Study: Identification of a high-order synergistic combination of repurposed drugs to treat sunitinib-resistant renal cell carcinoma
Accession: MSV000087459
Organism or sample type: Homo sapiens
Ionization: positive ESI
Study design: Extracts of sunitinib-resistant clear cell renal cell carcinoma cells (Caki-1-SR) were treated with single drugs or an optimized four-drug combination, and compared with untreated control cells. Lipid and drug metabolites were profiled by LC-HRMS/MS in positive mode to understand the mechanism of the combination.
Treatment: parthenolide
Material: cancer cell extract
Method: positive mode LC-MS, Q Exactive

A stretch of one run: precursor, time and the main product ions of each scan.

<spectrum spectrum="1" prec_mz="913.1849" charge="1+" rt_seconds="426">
<mzs>73.048 91.058 285.011 286.012 287.009 299.061 300.064 301.060 356.072 357.071 361.029 372.105 373.100 913.194</mzs>
<intensities>1365 2978 634 696 748 781 648 815 669 681 638 594 895 9999</intensities>
</spectrum>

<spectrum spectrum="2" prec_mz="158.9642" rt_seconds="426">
<mzs>67.030 90.977 131.118 135.982</mzs>
<intensities>285 9999 292 264</intensities>
</spectrum>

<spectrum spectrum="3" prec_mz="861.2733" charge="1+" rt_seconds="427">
<mzs>99.035 124.851 202.825 428.323 441.298 442.302 443.303 787.052</mzs>
<intensities>581 707 647 737 7284 9999 1689 760</intensities>
</spectrum>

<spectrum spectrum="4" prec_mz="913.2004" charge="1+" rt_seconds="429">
<mzs>73.047 91.058 93.055 285.011 286.011 299.063 300.063 301.061 302.062 357.069 358.069 361.026 373.102 913.195</mzs>
<intensities>1611 3376 663 788 678 806 782 1140 685 1032 648 660 830 9999</intensities>
</spectrum>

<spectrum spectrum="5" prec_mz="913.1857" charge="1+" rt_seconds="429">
<mzs>73.047 91.058 167.056 225.044 285.010 287.009 299.062 301.059 355.070 356.071 357.068 361.028 373.100 913.195</mzs>
<intensities>1798 3047 863 797 660 759 731 724 700 785 843 694 704 9999</intensities>
</spectrum>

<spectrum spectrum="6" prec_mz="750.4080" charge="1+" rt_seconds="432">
<mzs>70.066 85.076 87.092 88.088 88.095 331.145 387.211 471.150 693.349 709.381 710.385 750.403</mzs>
<intensities>228 203 7724 285 466 377 216 266 1246 9999 1466 463</intensities>
</spectrum>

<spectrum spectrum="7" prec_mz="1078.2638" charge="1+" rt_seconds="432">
<mzs>91.058 92.057 167.056 286.012 287.008 299.062 300.064 301.062 357.071 358.069 361.028 371.104 372.108 1078.265</mzs>
<intensities>1070 273 307 443 334 281 365 363 479 264 308 337 265 9999</intensities>
</spectrum>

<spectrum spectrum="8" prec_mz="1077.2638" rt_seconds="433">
<mzs>91.058 167.055 285.009 287.007 299.061 300.062 301.060 355.073 356.070 357.069 358.067 361.028 447.118 1077.264</mzs>
<intensities>2583 641 945 990 851 616 852 617 690 757 550 623 572 9999</intensities>
</spectrum>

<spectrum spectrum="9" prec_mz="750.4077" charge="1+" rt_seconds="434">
<mzs>70.066 87.092 88.095 147.117 331.146 333.069 471.152 487.182 693.349 694.348 709.381 710.383 750.407</mzs>
<intensities>331 8803 472 228 259 338 408 394 1197 245 9999 1803 404</intensities>
</spectrum>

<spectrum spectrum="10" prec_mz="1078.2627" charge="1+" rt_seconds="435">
<mzs>91.058 167.055 285.009 287.007 299.062 300.062 301.059 355.069 356.071 357.068 358.071 361.026 373.100 1078.264</mzs>
<intensities>1056 341 413 417 395 261 392 265 288 467 246 329 311 9999</intensities>
</spectrum>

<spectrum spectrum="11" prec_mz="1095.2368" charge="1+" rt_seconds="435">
<mzs>90.031 232.077 711.121 839.365 1032.341 1071.780 1095.237</mzs>
<intensities>193 158 189 201 191 181 9999</intensities>
</spectrum>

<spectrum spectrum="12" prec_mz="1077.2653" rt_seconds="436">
<mzs>91.058 167.056 285.008 286.010 287.007 299.061 300.062 301.060 355.071 356.071 357.069 361.027 373.100 1077.263</mzs>
<intensities>3291 865 1088 673 937 1006 782 936 778 680 954 755 594 9999</intensities>
</spectrum>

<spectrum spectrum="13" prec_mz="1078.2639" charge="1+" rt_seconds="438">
<mzs>91.058 167.055 285.010 286.011 287.006 299.061 300.064 301.060 356.069 357.068 361.027 373.100 431.090 1078.264</mzs>
<intensities>1203 443 361 273 491 310 278 439 300 497 392 364 260 9999</intensities>
</spectrum>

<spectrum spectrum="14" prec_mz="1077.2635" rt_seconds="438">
<mzs>91.058 167.056 285.008 286.009 287.008 299.061 300.062 301.059 355.071 356.070 357.069 361.027 373.101 1077.264</mzs>
<intensities>2964 860 1002 594 917 1118 671 716 920 691 989 742 638 9999</intensities>
</spectrum>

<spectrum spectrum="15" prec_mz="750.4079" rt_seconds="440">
<mzs>70.066 87.092 88.088 88.095 331.145 471.152 487.182 693.351 709.381 710.385 750.405</mzs>
<intensities>429 9999 246 509 238 244 232 818 5312 1016 307</intensities>
</spectrum>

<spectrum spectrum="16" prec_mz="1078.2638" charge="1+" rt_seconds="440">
<mzs>91.058 167.056 285.012 287.010 299.063 300.065 301.061 357.070 358.070 359.029 361.029 372.105 373.103 1078.264</mzs>
<intensities>1671 432 818 306 447 384 316 713 372 387 358 389 320 9999</intensities>
</spectrum>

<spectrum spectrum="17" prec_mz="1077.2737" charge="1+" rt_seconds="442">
<mzs>91.058 167.056 285.010 286.011 287.009 299.063 300.063 301.059 356.072 357.069 358.069 361.027 371.099 1077.264</mzs>
<intensities>3217 806 1084 1151 724 795 1039 920 695 1221 651 833 804 9999</intensities>
</spectrum>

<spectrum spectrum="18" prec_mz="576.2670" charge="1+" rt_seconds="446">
<mzs>57.071 87.092 219.093 269.130 331.052 463.146 479.178 503.176 519.209 520.213 535.240 536.244 537.216 576.265</mzs>
<intensities>260 1952 320 311 1116 296 310 385 3073 243 9999 827 316 293</intensities>
</spectrum>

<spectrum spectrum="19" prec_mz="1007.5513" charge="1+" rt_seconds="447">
<mzs>269.130 331.052 457.286 463.146 479.176 503.177 519.209 520.213 535.240 536.244 537.217 576.267 1007.550</mzs>
<intensities>361 1206 287 200 262 606 4597 569 9999 1078 371 355 6581</intensities>
</spectrum>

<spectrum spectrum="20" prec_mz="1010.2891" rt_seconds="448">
<mzs>201.063 269.131 333.052 481.172 505.176 519.209 520.211 521.208 522.210 535.238 536.244 537.240 538.242 578.266</mzs>
<intensities>268 380 1003 369 452 662 691 3906 1514 887 1711 9999 3779 305</intensities>
</spectrum>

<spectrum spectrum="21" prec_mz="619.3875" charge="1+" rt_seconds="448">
<mzs>77.107 85.077 92.004 123.982 131.082 146.998 165.009 233.834 519.204 521.205 535.238 536.245 537.238</mzs>
<intensities>236 9999 272 837 2566 482 3859 267 624 376 1924 397 1846</intensities>
</spectrum>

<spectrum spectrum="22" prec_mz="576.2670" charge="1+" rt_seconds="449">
<mzs>70.066 87.092 269.130 331.052 479.177 503.179 519.209 520.212 535.240 536.242 576.263</mzs>
<intensities>206 3503 240 880 279 401 2512 218 9999 991 424</intensities>
</spectrum>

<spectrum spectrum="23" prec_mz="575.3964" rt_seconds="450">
<mzs>70.066 85.077 87.092 192.115 331.052 503.178 519.209 535.240 572.862</mzs>
<intensities>284 317 9999 223 501 250 1120 5556 221</intensities>
</spectrum>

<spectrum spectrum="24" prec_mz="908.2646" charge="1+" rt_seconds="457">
<mzs>73.047 91.058 167.056 225.043 239.095 285.010 299.062 355.070 356.070 359.029 371.101 429.090 430.089 445.123</mzs>
<intensities>5732 9999 3420 2683 2088 4011 5654 5175 1323 3979 2922 2510 1094 1203</intensities>
</spectrum>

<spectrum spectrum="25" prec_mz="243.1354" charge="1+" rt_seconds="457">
<mzs>60.059 106.951 110.071 120.055 122.071 161.082 175.098 179.093 201.113 202.109 220.119 243.135</mzs>
<intensities>458 889 626 962 723 9999 707 1360 712 9628 3608 5009</intensities>
</spectrum>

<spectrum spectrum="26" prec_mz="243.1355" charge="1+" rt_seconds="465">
<mzs>53.014 110.071 120.056 161.082 179.093 202.109 220.120 243.136</mzs>
<intensities>382 435 595 9677 1636 9999 3486 3930</intensities>
</spectrum>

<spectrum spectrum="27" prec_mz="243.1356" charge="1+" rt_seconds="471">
<mzs>120.055 161.082 163.098 179.093 183.824 201.113 202.109 220.120 227.290 229.767 234.751 243.136</mzs>
<intensities>1124 9272 573 1792 589 487 9999 3293 442 500 639 4248</intensities>
</spectrum>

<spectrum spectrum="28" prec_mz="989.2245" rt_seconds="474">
<mzs>73.048 91.058 93.055 167.056 287.009 299.062 300.064 301.061 357.070 359.067 361.028 373.101 374.103 989.212</mzs>
<intensities>1620 3484 757 904 910 601 906 1100 853 605 674 1153 559 9999</intensities>
</spectrum>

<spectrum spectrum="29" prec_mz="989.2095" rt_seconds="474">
<mzs>73.047 91.058 93.055 227.040 287.010 301.060 302.062 356.073 357.068 358.070 361.028 373.100 374.102 989.213</mzs>
<intensities>1666 3252 817 522 763 908 569 673 1224 707 726 1140 627 9999</intensities>
</spectrum>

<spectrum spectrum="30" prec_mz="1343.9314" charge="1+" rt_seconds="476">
<mzs>327.078 383.141 384.144 439.204 440.207 495.266 496.270 551.329 552.332 607.391 608.394 663.454 664.458 665.461</mzs>
<intensities>2420 4956 1462 6415 2573 9457 4553 5522 3567 3540 2571 9999 8437 781</intensities>
</spectrum>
